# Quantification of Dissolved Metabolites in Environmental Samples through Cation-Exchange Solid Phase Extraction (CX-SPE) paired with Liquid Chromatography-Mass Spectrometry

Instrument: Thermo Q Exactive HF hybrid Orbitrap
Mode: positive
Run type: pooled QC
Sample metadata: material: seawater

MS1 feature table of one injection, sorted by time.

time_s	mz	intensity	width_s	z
80	390.239	1.7e4	8	-
81	207.124	2.3e4	34	-
82	126.970	1.7e4	7	-
83	680.482	6.6e4	8	1
83	708.513	6.5e4	10	1
83	610.185	2.7e4	6	-
83	468.185	2.5e4	8	-
84	663.455	5.4e4	9	1
84	536.166	4.0e4	11	-
84	224.100	2.6e4	65	-
84	166.087	2.1e4	17	-
84	233.915	1.8e4	13	-
85	449.338	4.2e4	83	-
85	212.901	3.6e4	76	-
85	211.294	3.5e4	80	-
85	198.149	2.3e4	8	-
85	261.160	2.1e4	16	-
85	132.056	2.0e4	10	-
86	440.153	1.3e5	8	1
86	356.132	6.6e4	9	-
86	393.287	4.9e4	13	-
86	432.119	4.3e4	6	-
86	382.201	3.2e4	36	-
86	434.314	3.0e4	5	-
86	533.443	2.0e4	19	-
86	391.223	2.0e4	6	-
87	433.242	4.2e4	15	-
87	364.197	3.2e4	9	-
87	376.260	2.2e4	5	-
87	167.118	2.2e4	15	-
87	308.129	4.3e4	7	-
87	342.116	3.6e4	8	-
87	393.116	3.0e4	6	-
87	356.222	2.7e4	7	-
87	280.170	2.3e4	9	-
87	382.223	2.2e4	27	-
87	294.218	2.0e4	4	-
87	149.060	1.8e4	9	-
89	341.186	1.2e5	7	1
90	233.118	7.7e4	19	-
